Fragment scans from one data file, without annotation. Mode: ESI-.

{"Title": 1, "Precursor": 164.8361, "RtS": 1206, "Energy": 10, "x": [127.8700, 136.0402, 162.9848, 164.8360], "intensity": [11, 15, 5, 1000]}

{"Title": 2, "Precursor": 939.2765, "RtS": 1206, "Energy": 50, "x": [79.9553, 80.9630, 107.0482, 108.0516, 187.0051, 188.0084, 189.0011], "intensity": [185, 48, 553, 52, 1000, 98, 54]}

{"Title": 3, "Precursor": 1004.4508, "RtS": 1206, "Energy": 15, "x": [462.1773, 539.2501, 540.2535, 541.2653], "intensity": [230, 132, 123, 1000]}

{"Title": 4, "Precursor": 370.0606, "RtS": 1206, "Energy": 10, "x": [290.1030, 370.0600], "intensity": [13, 1000]}

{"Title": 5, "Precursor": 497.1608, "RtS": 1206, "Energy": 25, "x": [80.9650, 85.0294, 96.9600, 113.0243, 175.0247, 192.9812, 193.0353, 259.1818, 291.1717, 299.1769, 321.1712, 321.2072, 333.1826, 343.1670, 371.1978, 389.2086, 415.1886, 417.2034, 497.1604], "intensity": [12, 7, 9, 44, 16, 209, 11, 16, 19, 15, 16, 40, 7, 9, 15, 7, 7, 19, 1000]}

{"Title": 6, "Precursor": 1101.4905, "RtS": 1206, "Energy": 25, "x": [531.2215, 532.2249, 533.2275, 539.2502, 540.2536, 541.2561], "intensity": [323, 287, 140, 1000, 607, 333]}

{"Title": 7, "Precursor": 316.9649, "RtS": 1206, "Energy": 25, "x": [107.0494, 187.0064, 188.0100, 237.0077], "intensity": [40, 1000, 56, 105]}

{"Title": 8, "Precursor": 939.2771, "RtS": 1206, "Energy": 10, "x": [187.0058, 188.0095, 189.0018, 397.0024, 398.0057], "intensity": [816, 133, 75, 1000, 93]}

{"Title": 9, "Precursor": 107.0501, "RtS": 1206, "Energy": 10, "x": [107.0500], "intensity": [1000]}

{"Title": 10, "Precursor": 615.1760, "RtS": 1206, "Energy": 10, "x": [187.0063, 188.0095, 189.0019, 439.1969, 535.0023, 536.0032], "intensity": [1000, 52, 31, 46, 68, 47]}

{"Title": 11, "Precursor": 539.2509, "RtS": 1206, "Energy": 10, "x": [539.2500], "intensity": [1000]}

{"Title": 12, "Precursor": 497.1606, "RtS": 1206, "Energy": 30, "x": [79.9571, 80.9651, 96.9599, 113.0242, 192.9812, 204.9813, 245.1660, 259.1818, 291.1716, 299.1767, 321.1712, 321.2072, 333.1822, 343.1667, 343.2029, 371.1979, 389.2086, 417.2034, 497.1603], "intensity": [30, 62, 33, 76, 732, 26, 31, 101, 129, 96, 28, 65, 35, 32, 24, 49, 35, 56, 1000]}

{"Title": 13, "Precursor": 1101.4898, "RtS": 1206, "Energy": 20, "x": [531.2215, 532.2246, 533.2270, 539.2498, 540.2534, 541.2560], "intensity": [201, 181, 58, 1000, 534, 230]}

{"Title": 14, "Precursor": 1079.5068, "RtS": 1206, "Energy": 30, "x": [539.2486, 540.2520], "intensity": [1000, 95]}

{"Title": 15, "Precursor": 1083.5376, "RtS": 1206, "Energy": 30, "x": [187.0045, 188.0078, 541.2633, 542.2669], "intensity": [256, 33, 1000, 164]}

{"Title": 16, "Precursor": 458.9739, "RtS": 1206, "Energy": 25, "x": [113.0232, 187.0060, 188.0096, 270.9587, 299.0594, 333.0108, 377.0838, 378.0870, 379.0163, 380.0196, 412.9676, 458.9731], "intensity": [56, 1000, 62, 120, 210, 100, 30, 102, 719, 93, 65, 34]}

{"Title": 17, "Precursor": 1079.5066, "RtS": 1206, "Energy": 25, "x": [539.2484, 540.2516], "intensity": [1000, 116]}

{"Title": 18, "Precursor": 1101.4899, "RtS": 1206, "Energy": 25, "x": [501.2106, 531.2210, 539.2496], "intensity": [37, 452, 1000]}

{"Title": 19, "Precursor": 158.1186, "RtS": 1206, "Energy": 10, "x": [158.0383, 158.1186], "intensity": [13, 1000]}

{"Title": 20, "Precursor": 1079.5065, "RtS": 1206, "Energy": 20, "x": [539.2484, 540.2516], "intensity": [1000, 126]}

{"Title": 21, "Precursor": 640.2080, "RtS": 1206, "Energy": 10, "x": [187.0062, 188.0098], "intensity": [1000, 59]}

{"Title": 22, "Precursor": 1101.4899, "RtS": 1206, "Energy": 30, "x": [501.2104, 531.2211, 539.2496], "intensity": [56, 565, 1000]}

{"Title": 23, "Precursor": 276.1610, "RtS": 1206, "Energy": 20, "x": [191.0714, 276.1607], "intensity": [8, 1000]}

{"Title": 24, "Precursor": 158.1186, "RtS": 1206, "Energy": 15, "x": [158.0382, 158.1186], "intensity": [16, 1000]}

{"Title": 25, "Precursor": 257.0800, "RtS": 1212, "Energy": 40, "x": [145.1023, 189.0921, 190.1002, 227.0694, 229.0850, 231.1006], "intensity": [44, 1000, 42, 32, 111, 51]}

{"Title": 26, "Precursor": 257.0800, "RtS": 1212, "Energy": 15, "x": [213.1500, 231.1007, 257.0801], "intensity": [31, 896, 1000]}

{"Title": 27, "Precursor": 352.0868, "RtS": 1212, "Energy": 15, "x": [272.1296, 352.0864], "intensity": [126, 1000]}

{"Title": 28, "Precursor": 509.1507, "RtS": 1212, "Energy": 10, "x": [273.0538, 509.1498], "intensity": [38, 1000]}

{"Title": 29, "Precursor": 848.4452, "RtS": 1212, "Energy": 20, "x": [539.2501], "intensity": [1000]}

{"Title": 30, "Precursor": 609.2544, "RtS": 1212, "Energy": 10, "x": [191.1076, 229.1446, 230.1480, 235.0978, 257.0795, 328.2494, 329.2529, 352.0863, 372.2394, 373.2424, 374.0684, 541.2659, 563.2480, 609.2532], "intensity": [12, 211, 58, 10, 14, 88, 47, 276, 51, 30, 185, 118, 292, 1000]}

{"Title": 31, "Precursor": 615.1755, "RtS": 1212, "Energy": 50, "x": [71.0123, 75.0072, 79.9559, 80.9637, 85.0280, 107.0488, 108.0520, 113.0229, 187.0058, 188.0092, 189.0017], "intensity": [45, 50, 179, 53, 64, 548, 35, 55, 1000, 66, 34]}

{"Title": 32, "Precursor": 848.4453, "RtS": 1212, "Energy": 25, "x": [539.2500], "intensity": [1000]}

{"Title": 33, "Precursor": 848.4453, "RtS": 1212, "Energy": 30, "x": [113.0243, 539.2501], "intensity": [54, 1000]}

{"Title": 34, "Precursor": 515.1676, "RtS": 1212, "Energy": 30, "x": [231.1004, 257.0797], "intensity": [171, 1000]}

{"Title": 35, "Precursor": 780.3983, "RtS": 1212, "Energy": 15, "x": [165.0920, 191.1077, 205.1233, 235.0978, 249.1135, 275.1290, 294.1713, 334.2027, 352.0864, 378.1925, 544.2920], "intensity": [94, 102, 41, 93, 127, 50, 50, 618, 86, 1000, 474]}

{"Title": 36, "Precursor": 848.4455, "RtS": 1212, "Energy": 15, "x": [539.2502], "intensity": [1000]}

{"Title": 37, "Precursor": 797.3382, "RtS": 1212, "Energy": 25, "x": [113.0242, 133.0140, 153.0167, 154.9961, 175.0247, 193.0354, 215.0174, 231.1003, 257.0282, 257.0797, 352.0864, 539.2502, 561.2320], "intensity": [120, 45, 49, 350, 60, 169, 362, 41, 104, 779, 70, 811, 1000]}

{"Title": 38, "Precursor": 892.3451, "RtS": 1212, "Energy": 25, "x": [154.9961, 272.1294, 352.0862], "intensity": [38, 81, 1000]}

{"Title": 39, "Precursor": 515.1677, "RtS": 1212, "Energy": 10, "x": [257.0797, 495.1605, 515.1667], "intensity": [34, 7, 1000]}

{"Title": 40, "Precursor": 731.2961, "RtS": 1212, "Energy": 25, "x": [187.0057, 188.0092], "intensity": [1000, 72]}

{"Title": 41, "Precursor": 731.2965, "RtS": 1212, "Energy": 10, "x": [187.0061, 188.0097], "intensity": [1000, 65]}

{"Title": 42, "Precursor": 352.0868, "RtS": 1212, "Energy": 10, "x": [272.1296, 352.0864], "intensity": [16, 1000]}

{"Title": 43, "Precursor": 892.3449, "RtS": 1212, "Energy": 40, "x": [113.0243, 154.9961, 272.1295, 352.0864], "intensity": [51, 56, 1000, 293]}

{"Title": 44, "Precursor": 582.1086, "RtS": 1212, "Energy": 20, "x": [187.0059, 188.0095, 372.1114, 373.1147, 582.1079], "intensity": [1000, 53, 431, 51, 34]}

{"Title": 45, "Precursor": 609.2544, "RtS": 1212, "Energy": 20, "x": [113.0243, 191.1078, 215.0176, 229.1446, 230.1479, 243.1605, 257.0801, 328.2497, 352.0863, 374.0681, 433.1141, 541.2658, 563.2476, 609.2532], "intensity": [48, 40, 50, 284, 95, 31, 42, 49, 234, 125, 50, 941, 1000, 73]}

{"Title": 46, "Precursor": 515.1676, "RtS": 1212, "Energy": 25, "x": [231.1004, 257.0797, 515.1668], "intensity": [43, 1000, 73]}

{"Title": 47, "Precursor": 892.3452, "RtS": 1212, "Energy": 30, "x": [154.9962, 272.1295, 352.0864], "intensity": [34, 327, 1000]}

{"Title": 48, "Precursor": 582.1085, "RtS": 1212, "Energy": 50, "x": [71.0124, 75.0072, 79.9559, 80.9637, 85.0280, 107.0488, 113.0229, 187.0058, 188.0094, 191.0700, 292.1544, 293.1577, 372.1113], "intensity": [37, 33, 323, 89, 52, 477, 44, 873, 46, 47, 1000, 118, 155]}

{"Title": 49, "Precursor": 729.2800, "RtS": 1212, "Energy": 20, "x": [187.0056, 188.0091], "intensity": [1000, 57]}

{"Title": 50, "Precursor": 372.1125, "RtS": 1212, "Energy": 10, "x": [371.1723, 371.2066, 371.2450, 372.1123], "intensity": [8, 6, 10, 1000]}

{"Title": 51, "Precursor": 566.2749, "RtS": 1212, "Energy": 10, "x": [257.0797, 400.1744, 566.2739], "intensity": [1000, 182, 577]}

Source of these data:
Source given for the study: Homo sapiens
Study: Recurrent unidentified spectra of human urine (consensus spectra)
